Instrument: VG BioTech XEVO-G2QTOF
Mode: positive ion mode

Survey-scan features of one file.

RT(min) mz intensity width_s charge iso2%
4.16 176.152 4.1e2 2 - -
4.16 128.951 5.0e2 3 - -
4.16 821.278 3.0e2 1 - -
4.19 289.062 6.5e2 3 - -
4.19 317.065 3.1e2 2 - -
4.19 182.986 3.0e2 3 - -
4.19 649.079 4.5e2 2 - -
4.20 598.170 7.0e2 1 - -
4.20 289.057 5.5e2 1 - -
4.20 451.101 4.2e2 1 - -
4.20 1243.258 3.0e2 1 1 39
4.20 503.022 4.0e2 3 - -
4.20 648.078 3.0e2 3 - -
4.21 451.115 7.2e2 4 - -
4.21 633.132 5.2e2 2 - -
4.21 614.139 3.3e2 1 - -
4.21 649.091 2.9e2 1 - -
4.21 633.117 6.7e2 2 - -
4.21 1242.238 3.2e2 1 - -
4.21 434.109 3.0e2 1 - -
4.21 598.183 5.2e2 1 - -
4.21 169.977 4.2e2 3 - -
4.22 186.960 2.9e2 1 - -
4.23 289.065 4.0e2 1 - -
4.24 130.967 6.1e2 3 - -
4.24 649.212 4.9e2 1 - -
4.24 810.809 5.0e2 1 2 -
4.24 633.112 3.1e2 1 - -
4.24 182.986 2.9e2 3 - -
4.25 435.165 4.4e2 2 - -
4.25 649.218 3.1e2 3 - -
4.25 145.048 3.0e2 1 - -
4.25 596.387 7.0e2 5 - -
4.25 154.990 3.2e2 3 - -
4.25 758.429 5.1e2 1 1 -
4.25 649.229 3.8e2 2 - -
4.26 487.171 3.2e2 2 - -
4.26 112.017 3.1e2 1 - -
4.26 109.102 5.0e2 2 - -
4.26 163.060 4.4e2 1 - -
4.26 592.292 3.2e2 1 1 -
4.26 169.979 3.2e2 1 - -
4.27 209.151 3.5e2 1 - -
4.27 197.117 6.1e2 3 - -
4.28 169.975 4.9e2 2 - -
4.28 185.080 3.9e2 1 - -
4.28 163.059 3.6e2 2 - -
4.28 596.380 5.2e2 1 - -
4.28 758.456 4.2e2 1 - -
4.28 171.993 2.9e2 3 - -
4.29 139.076 3.7e2 3 - -
4.29 199.987 2.9e2 2 - -
4.29 371.208 4.9e2 1 - -
4.29 595.175 6.7e2 1 - -
4.29 583.222 5.1e2 2 - -
4.30 112.019 2.9e2 2 - -
4.30 371.203 5.6e2 2 - -
4.30 182.983 3.7e2 2 - -
4.31 185.082 4.2e2 3 - -
4.31 757.431 6.3e2 2 - -
4.31 197.119 3.8e2 1 - -
4.31 596.372 3.2e2 1 - -
4.31 287.056 4.0e2 1 - -
4.31 596.396 4.0e2 1 - -
4.32 130.965 5.6e2 1 - -
4.32 596.386 5.0e2 2 - -
4.32 186.956 4.8e2 4 - -
4.33 287.049 3.2e2 1 - -
4.34 169.977 5.2e2 4 - -
4.34 182.986 3.3e2 2 - -
4.34 325.108 3.1e2 1 - -
4.35 137.095 5.3e2 0 - -
4.35 141.091 5.0e2 5 - -
4.36 171.993 3.7e2 3 - -
4.36 112.017 3.1e2 1 - -
4.36 416.262 3.3e2 1 - -
4.37 287.056 5.7e2 1 - -
4.37 169.086 6.1e2 3 - -
4.37 757.440 5.4e2 2 - -
4.37 585.240 4.4e2 1 - -
4.37 595.174 2.9e2 2 - -
4.37 137.096 6.8e2 2 - -
4.38 371.206 7.2e2 2 - -
4.38 405.132 4.5e2 1 - -
4.38 595.396 3.1e2 2 1 -
4.39 757.429 3.6e2 1 - -
4.39 192.145 3.3e2 1 - -
4.39 182.983 3.1e2 2 - -
4.40 186.955 4.2e2 1 - -
4.40 128.950 5.1e2 8 - -
4.41 130.966 6.5e2 3 - -
4.41 130.048 3.2e2 1 - -
4.42 112.018 3.7e2 1 - -
4.42 251.129 4.0e2 1 - -
4.43 191.147 4.2e2 1 - -
4.44 171.994 3.0e2 0 - -
4.44 169.977 4.5e2 5 - -
4.45 128.953 3.1e2 1 - -
4.45 210.157 3.0e2 2 - -
4.46 149.043 3.1e2 1 - -
4.46 592.287 3.2e2 2 - -
4.46 182.985 3.2e2 4 - -
4.47 186.957 3.9e2 4 - -
4.47 175.145 3.8e2 1 - -
4.49 409.158 4.5e2 2 - -
4.49 209.153 7.7e2 1 - -
4.49 592.296 3.8e2 1 - -
4.50 137.096 4.0e2 3 - -
4.51 592.296 3.2e2 1 - -
4.51 576.298 6.8e2 1 - -
4.52 374.223 5.0e2 0 - -
4.52 119.086 5.4e2 2 - -
4.52 576.309 6.5e2 1 - -
4.52 130.967 5.9e2 6 - -
4.52 109.100 2.9e2 2 - -
4.53 411.181 7.6e2 2 1 -
4.53 212.173 5.6e2 2 - -
4.53 119.082 4.6e2 1 - -
4.53 175.147 7.5e2 3 - -
4.53 594.306 3.4e2 1 - -
4.54 592.293 3.4e2 1 1 -
4.54 411.165 3.3e2 1 - -
4.54 374.230 3.9e2 1 - -
4.54 194.161 3.0e2 0 - -
4.55 182.984 3.0e2 1 - -
4.55 374.223 4.5e2 1 1 -
4.56 624.282 7.7e2 0 - -
4.56 373.228 6.6e2 1 - -
4.56 119.084 3.4e2 2 - -
4.56 233.120 3.4e2 1 - -
4.57 606.277 3.2e2 1 - -
4.57 154.991 3.0e2 1 - -
4.57 195.138 2.9e2 2 - -
4.57 624.298 3.9e2 1 - -
4.58 191.140 5.1e2 1 - -
4.58 583.231 4.4e2 1 1 -
4.58 211.173 3.2e2 1 - -
4.59 169.978 5.2e2 7 - -
4.59 167.068 3.1e2 1 - -
4.59 592.275 4.9e2 1 - -
4.60 583.210 3.9e2 2 - -
4.60 422.203 4.6e2 1 1 -
4.60 182.985 3.1e2 3 - -
4.61 404.185 3.2e2 1 - -
4.61 422.198 7.8e2 2 - -
4.61 610.307 5.7e2 1 - -
4.61 171.992 3.6e2 1 - -
4.61 286.638 3.4e2 3 - -
4.63 110.020 5.1e2 4 - -
4.63 159.063 4.0e2 1 - -
4.63 169.089 3.3e2 0 - -
4.63 610.282 4.9e2 1 - -
4.63 610.301 7.4e2 1 - -
4.63 422.205 5.2e2 1 - -
4.64 128.950 4.8e2 2 - -
4.64 169.085 3.4e2 1 - -
4.65 112.018 4.5e2 1 - -
4.65 591.294 3.1e2 1 - -
4.65 505.210 3.0e2 1 - -
4.65 171.989 3.0e2 1 - -
4.65 742.461 4.6e2 1 - -
4.66 742.422 3.7e2 1 - -
4.66 154.990 3.2e2 1 - -
4.66 145.050 2.9e2 2 - -
4.66 175.148 3.9e2 2 - -
4.66 803.310 3.9e2 4 2 -
4.67 802.814 4.4e2 3 - -
4.67 487.167 3.8e2 1 - -
4.67 163.061 3.3e2 4 - -
4.67 163.058 3.1e2 2 - -
4.68 649.220 4.6e2 1 - -
4.68 592.298 3.5e2 2 - -
4.68 110.016 3.1e2 1 - -
4.68 741.464 6.9e2 2 - -
4.68 592.287 3.1e2 3 - -
4.71 407.257 7.8e2 3 - -
4.71 533.227 7.0e2 3 - -
4.71 533.210 4.2e2 3 - -
4.72 325.110 5.5e2 1 - -
4.72 110.022 3.8e2 1 - -
4.73 551.223 4.7e2 2 1 -
4.73 175.148 3.4e2 1 - -
4.73 128.950 3.3e2 2 - -
4.74 133.100 4.8e2 2 - -
4.74 741.431 4.9e2 1 - -
4.74 453.263 3.0e2 1 1 -
4.74 741.460 3.5e2 1 1 -
4.74 192.146 3.2e2 1 - -
4.75 533.229 3.0e2 1 - -
4.75 209.153 5.3e2 2 - -
4.75 495.163 5.0e2 3 - -
4.75 128.950 4.5e2 1 - -
4.75 169.082 2.9e2 1 - -
4.75 439.196 7.6e2 1 - -
4.75 458.217 3.0e2 1 - -
4.77 681.305 3.2e2 1 - -
4.78 130.966 5.6e2 6 - -
4.78 457.208 3.1e2 1 - -
4.78 187.094 3.1e2 1 - -
4.78 609.363 5.4e2 3 - -
